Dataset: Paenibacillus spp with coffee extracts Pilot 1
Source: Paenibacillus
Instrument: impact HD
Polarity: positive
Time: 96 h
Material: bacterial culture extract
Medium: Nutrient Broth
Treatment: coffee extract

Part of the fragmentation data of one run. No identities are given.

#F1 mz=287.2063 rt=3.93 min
Mass, Intensity
215.1577, 43
175.1243, 38
161.1045, 46
147.0872, 45
135.0850, 72
133.0697, 70
121.0680, 79
119.0525, 49
109.0659, 77
107.0499, 52
105.0343, 38
95.0480, 100
93.0322, 75
81.0294, 66

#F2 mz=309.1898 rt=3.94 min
Mass, Intensity
309.1882, 100
307.1428, 11
134.9655, 4
132.0478, 4
129.0683, 5
123.0478, 7
120.0478, 8
119.0502, 5
110.0366, 10
98.9394, 7
91.0175, 7
86.0570, 6
84.0405, 8
70.0221, 6

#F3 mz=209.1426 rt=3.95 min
Mass, Intensity
209.1426, 18
167.0907, 13
149.0780, 3
126.0778, 5
125.0746, 100
82.0124, 12

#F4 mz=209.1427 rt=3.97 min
Mass, Intensity
209.1426, 15
167.0911, 13
149.0785, 3
126.0781, 7
125.0746, 100
82.0125, 16
81.0047, 3

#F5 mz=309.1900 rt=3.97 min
Mass, Intensity
309.1898, 100
307.1724, 12
307.1454, 9
207.1666, 6
157.0780, 7
130.0340, 9
129.0699, 9
120.0474, 14
116.9523, 8
110.0364, 13
107.0504, 6
98.9385, 9
84.0413, 11
70.0220, 13

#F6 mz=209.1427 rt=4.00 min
Mass, Intensity
209.1426, 16
167.0906, 14
149.0780, 3
126.0782, 6
125.0747, 100
82.0127, 14

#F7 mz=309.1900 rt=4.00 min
Mass, Intensity
309.1893, 56
307.1732, 100
291.1686, 6
130.0328, 7
120.9957, 10
120.0476, 8
116.9517, 7
110.0359, 12
107.0497, 7
98.9394, 19
95.0475, 8
93.0318, 11
84.0400, 6
81.0286, 6

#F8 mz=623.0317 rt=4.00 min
Mass, Intensity
623.0319, 78
558.0149, 33
541.0059, 9
540.0032, 100
477.9845, 43
475.9877, 23
457.9773, 7
455.9811, 20
415.9647, 13
413.9693, 14
393.9615, 25
351.9490, 10
331.9413, 15
289.9290, 8

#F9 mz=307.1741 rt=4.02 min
Mass, Intensity
307.1731, 100
213.0356, 4
207.1625, 5
170.0327, 3
157.0796, 3
147.0881, 3
133.0698, 4
120.0469, 4
112.0514, 3
103.0167, 4
98.9381, 9
84.0397, 5
81.0306, 4
70.0241, 3

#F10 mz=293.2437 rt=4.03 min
Mass, Intensity
293.2435, 15
194.1499, 13
193.1462, 100
178.1218, 6
152.0971, 5
151.0942, 43
150.0863, 6
137.0752, 3
136.0681, 10

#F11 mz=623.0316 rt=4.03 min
Mass, Intensity
623.0321, 81
558.0144, 33
541.0066, 11
540.0027, 100
477.9847, 37
475.9885, 24
455.9823, 20
415.9656, 14
413.9684, 15
393.9621, 24
341.1514, 17
331.9416, 13
325.2225, 22
323.1405, 11

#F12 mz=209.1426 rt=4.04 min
Mass, Intensity
209.1424, 14
193.0517, 40
169.0494, 55
167.0909, 17
167.0336, 10
154.0445, 16
140.0182, 8
138.0972, 11
125.0749, 100
115.0196, 7
114.0569, 6
98.0219, 11
82.0122, 12
70.0217, 9

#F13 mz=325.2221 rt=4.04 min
Mass, Intensity
325.2186, 4
280.1284, 4
214.0479, 4
213.0441, 21
195.0316, 9
186.0495, 10
185.0463, 100
167.0333, 33
140.0194, 3
110.0365, 4

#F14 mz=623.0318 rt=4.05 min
Mass, Intensity
623.0309, 77
558.0143, 34
541.0071, 10
540.0034, 100
477.9841, 42
475.9889, 22
455.9811, 22
415.9657, 15
413.9695, 15
393.9616, 25
351.9504, 11
341.1521, 8
331.9413, 14
325.2215, 9

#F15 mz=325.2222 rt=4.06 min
Mass, Intensity
325.2224, 5
323.1401, 3
280.1290, 5
213.0439, 22
195.0315, 12
186.0493, 13
185.0461, 100
168.0371, 3
167.0328, 28
140.0173, 4

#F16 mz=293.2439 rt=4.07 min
Mass, Intensity
293.2428, 13
194.1487, 11
193.1460, 100
178.1205, 4
152.0981, 5
151.0941, 39
150.0868, 5
136.0679, 10
135.0616, 3
130.0336, 6

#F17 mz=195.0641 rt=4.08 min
Mass, Intensity
195.0638, 27
139.0382, 5
138.0354, 100
123.0096, 16
110.0363, 30
109.0041, 4
83.0206, 8

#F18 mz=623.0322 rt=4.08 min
Mass, Intensity
623.0320, 76
558.0153, 30
541.0045, 9
540.0039, 100
477.9843, 36
475.9893, 22
457.9788, 6
455.9820, 22
415.9652, 13
413.9700, 14
393.9635, 23
351.9492, 9
331.9413, 12
323.2065, 16

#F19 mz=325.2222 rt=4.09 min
Mass, Intensity
325.2189, 13
323.2061, 100
287.1360, 3
213.0439, 9
194.0586, 6
186.0490, 3
185.0462, 41
167.0332, 13
130.0336, 15
110.0365, 6
84.0414, 4
70.0226, 5

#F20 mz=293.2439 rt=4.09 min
Mass, Intensity
293.2433, 9
234.0234, 5
216.0130, 4
194.1496, 12
193.1463, 100
152.0971, 5
151.0934, 45
150.0876, 5
137.0753, 4
136.0687, 10
131.0385, 6
130.0329, 34
120.0475, 3
108.0321, 4

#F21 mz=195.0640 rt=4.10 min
Mass, Intensity
195.0639, 26
139.0377, 4
138.0353, 100
123.0098, 15
110.0363, 28
109.0037, 5
83.0205, 7

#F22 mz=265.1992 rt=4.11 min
Mass, Intensity
147.0863, 32
135.0858, 28
133.0691, 35
130.0327, 77
121.0669, 28
120.0490, 25
119.0513, 23
109.0662, 36
107.0491, 38
105.0336, 39
95.0482, 100
93.0322, 42
91.0147, 35
81.0299, 51

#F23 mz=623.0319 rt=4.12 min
Mass, Intensity
623.0311, 80
558.0139, 32
541.0059, 9
540.0032, 100
477.9846, 38
475.9891, 22
455.9817, 21
415.9651, 13
413.9684, 16
393.9622, 22
351.9500, 9
331.9422, 13
323.2064, 39
289.9283, 8

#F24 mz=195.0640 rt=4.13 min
Mass, Intensity
195.0637, 26
139.0379, 3
138.0353, 100
123.0096, 17
110.0362, 24
109.0040, 4
83.0204, 8

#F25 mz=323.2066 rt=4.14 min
Mass, Intensity
323.2054, 100
321.1596, 9
265.0906, 3
237.0796, 4
231.1030, 3
194.0586, 5
193.0737, 4
185.0446, 5
130.0337, 9
129.0671, 5
110.0354, 12
104.9575, 4
98.9392, 3
84.0412, 7

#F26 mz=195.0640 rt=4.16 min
Mass, Intensity
195.0637, 23
139.0383, 4
138.0355, 100
123.0099, 17
110.0361, 25
109.0049, 5
83.0206, 7

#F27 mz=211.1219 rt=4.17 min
Mass, Intensity
211.1230, 35
183.1228, 14
167.0906, 18
163.0947, 31
154.0455, 45
138.0966, 32
125.0747, 100
122.0522, 17
121.0429, 27
114.0562, 15
107.0255, 20
98.0229, 28
82.0127, 17
70.0227, 28

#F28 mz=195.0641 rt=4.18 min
Mass, Intensity
195.0642, 26
139.0390, 4
138.0354, 100
123.0098, 14
110.0361, 26
109.0044, 5
83.0206, 8

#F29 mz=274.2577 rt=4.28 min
Mass, Intensity
274.2571, 100
256.2430, 19
233.1152, 9
218.0853, 14
203.0657, 10
191.0618, 17
155.0568, 17
117.0356, 14
116.9533, 9
106.0506, 10
105.0339, 12
98.9383, 9
88.0363, 13
70.0224, 9

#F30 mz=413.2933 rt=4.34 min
Mass, Intensity
373.2159, 38
371.2024, 18
355.2042, 57
353.1896, 27
337.1929, 71
335.1712, 15
319.1806, 36
267.1394, 16
266.1370, 81
255.1978, 20
254.1937, 100
241.1343, 18
144.0718, 19
142.0564, 85
